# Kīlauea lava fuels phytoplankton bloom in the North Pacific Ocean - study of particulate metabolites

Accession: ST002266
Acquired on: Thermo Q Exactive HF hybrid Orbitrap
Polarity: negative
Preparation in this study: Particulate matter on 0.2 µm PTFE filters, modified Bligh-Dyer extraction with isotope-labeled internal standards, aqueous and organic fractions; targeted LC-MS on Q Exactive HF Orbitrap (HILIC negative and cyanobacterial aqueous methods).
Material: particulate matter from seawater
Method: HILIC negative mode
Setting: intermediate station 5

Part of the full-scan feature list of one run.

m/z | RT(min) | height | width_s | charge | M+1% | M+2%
218.9697 | 11.16 | 4.2e4 | 7 | - | - | -
136.9571 | 11.16 | 3.4e4 | 6 | - | - | -
242.0799 | 11.17 | 2.2e5 | 9 | - | - | -
171.0057 | 11.17 | 1.5e5 | 8 | - | - | -
197.0216 | 11.17 | 5.4e4 | 6 | - | - | -
61.0036 | 11.17 | 5.0e4 | 8 | - | - | -
79.9562 | 11.19 | 1.5e5 | 16 | - | - | -
168.9245 | 11.19 | 1.4e5 | 21 | - | - | -
72.9919 | 11.19 | 4.1e4 | 11 | - | - | -
143.0705 | 11.19 | 3.1e4 | 10 | - | - | -
106.0399 | 11.20 | 3.3e5 | 5 | - | - | -
114.9352 | 11.20 | 2.2e5 | 8 | - | - | -
109.0397 | 11.20 | 9.6e4 | 5 | - | - | -
60.9799 | 11.20 | 6.8e4 | 21 | - | - | -
111.0189 | 11.20 | 5.3e4 | 13 | - | - | -
230.9550 | 11.20 | 3.4e4 | 6 | - | - | -
60.9829 | 11.22 | 3.2e5 | 14 | - | - | -
224.9184 | 11.22 | 9.7e4 | 37 | - | - | -
61.0095 | 11.22 | 7.5e4 | 12 | - | - | -
98.0236 | 11.22 | 5.0e4 | 21 | - | - | -
196.9108 | 11.22 | 3.5e4 | 9 | - | - | -
182.9050 | 11.22 | 3.1e4 | 7 | - | - | -
152.9259 | 11.23 | 1.1e5 | 35 | - | - | -
61.0273 | 11.23 | 8.3e4 | 11 | - | - | -
226.9156 | 11.23 | 7.1e4 | 40 | - | - | -
165.0400 | 11.23 | 3.7e4 | 8 | - | - | -
210.9381 | 11.26 | 1.3e5 | 39 | - | - | -
154.9459 | 11.26 | 7.9e4 | 14 | - | - | -
209.9416 | 11.26 | 6.9e4 | 32 | - | - | -
148.9489 | 11.26 | 5.9e4 | 15 | - | - | -
193.9729 | 11.26 | 5.5e4 | 25 | - | - | -
117.0910 | 11.26 | 4.3e4 | 9 | - | - | -
84.0079 | 11.28 | 9.5e4 | 49 | - | - | -
222.9300 | 11.28 | 5.0e4 | 9 | - | - | -
130.9826 | 11.28 | 4.3e4 | 16 | - | - | -
346.0562 | 11.31 | 8.8e4 | 10 | - | - | -
60.9731 | 11.31 | 7.7e4 | 18 | - | - | -
170.9365 | 11.31 | 7.0e4 | 42 | - | - | -
140.9647 | 11.31 | 6.3e4 | 29 | - | - | -
61.0096 | 11.31 | 5.9e4 | 21 | - | - | -
61.0268 | 11.34 | 1.2e5 | 32 | - | - | -
117.0183 | 11.34 | 7.0e4 | 65 | - | - | -
208.9496 | 11.34 | 6.4e4 | 31 | - | - | -
239.1403 | 11.34 | 4.3e4 | 10 | - | - | -
114.9352 | 11.36 | 2.6e5 | 20 | - | - | -
114.9007 | 11.36 | 7.7e4 | 31 | - | - | -
175.0608 | 11.36 | 7.6e4 | 9 | - | - | -
239.1130 | 11.36 | 3.6e4 | 27 | - | - | -
135.0059 | 11.36 | 3.4e4 | 14 | - | - | -
60.8694 | 11.38 | 2.1e5 | 9 | - | - | -
126.9026 | 11.38 | 1.3e5 | 21 | - | - | -
117.9276 | 11.38 | 4.6e4 | 28 | - | - | -
83.0239 | 11.39 | 2.7e5 | 4 | - | - | -
132.0557 | 11.39 | 2.1e5 | 7 | - | - | -
109.0396 | 11.39 | 2.0e5 | 6 | - | - | -
211.0375 | 11.39 | 8.0e4 | 7 | - | - | -
162.9761 | 11.39 | 4.7e4 | 20 | - | - | -
211.2816 | 11.39 | 3.6e4 | 13 | - | - | -
249.9703 | 11.41 | 1.6e5 | 85 | - | - | -
301.1046 | 11.41 | 6.3e4 | 6 | - | - | -
259.0413 | 11.41 | 6.1e4 | 7 | - | - | -
193.0172 | 11.42 | 1.2e5 | 8 | - | - | -
404.5594 | 11.42 | 6.5e4 | 24 | - | - | -
111.0189 | 11.42 | 4.1e4 | 8 | - | - | -
138.0317 | 11.44 | 9.7e4 | 9 | - | - | -
96.9837 | 11.44 | 5.1e4 | 23 | - | - | -
172.9103 | 11.44 | 4.7e4 | 16 | - | - | -
207.9531 | 11.44 | 3.8e4 | 7 | - | - | -
169.9167 | 11.44 | 3.7e4 | 5 | - | - | -
96.9763 | 11.47 | 1.8e5 | 59 | - | - | -
145.0133 | 11.48 | 6.3e4 | 7 | - | - | -
135.9817 | 11.48 | 6.3e4 | 31 | - | - | -
137.9396 | 11.48 | 5.5e4 | 22 | - | - | -
134.9596 | 11.50 | 2.4e5 | 24 | - | - | -
61.0107 | 11.50 | 8.7e4 | 11 | - | - | -
191.0555 | 11.50 | 4.8e4 | 8 | - | - | -
157.0002 | 11.50 | 4.8e4 | 29 | - | - | -
95.9790 | 11.52 | 2.8e5 | 70 | - | - | -
264.9434 | 11.52 | 4.6e4 | 11 | - | - | -
61.0359 | 11.53 | 1.1e5 | 28 | - | - | -
168.0147 | 11.53 | 9.1e4 | 7 | - | - | -
60.9758 | 11.53 | 6.0e4 | 10 | - | - | -
116.9275 | 11.55 | 3.4e5 | 47 | - | - | -
127.0503 | 11.55 | 1.2e5 | 7 | - | - | -
60.9734 | 11.55 | 9.0e4 | 39 | - | - | -
128.0343 | 11.55 | 8.4e4 | 8 | - | - | -
175.0305 | 11.55 | 5.1e4 | 10 | - | - | -
129.0183 | 11.56 | 2.5e5 | 9 | - | - | -
85.0283 | 11.56 | 1.4e5 | 8 | - | - | -
404.5596 | 11.56 | 6.6e4 | 8 | - | - | -
92.9268 | 11.56 | 4.1e4 | 13 | - | - | -
114.9351 | 11.58 | 2.5e5 | 10 | - | - | -
325.0186 | 11.58 | 1.8e5 | 10 | - | - | -
321.0497 | 11.58 | 1.7e5 | 6 | - | - | -
252.8843 | 11.58 | 1.3e5 | 20 | - | - | -
178.0363 | 11.58 | 1.0e5 | 10 | - | - | -
347.0327 | 11.58 | 1.0e5 | 10 | - | - | -
61.0074 | 11.58 | 8.6e4 | 42 | - | - | -
241.0119 | 11.58 | 8.4e4 | 11 | - | - | -
335.0476 | 11.58 | 8.2e4 | 8 | - | - | -
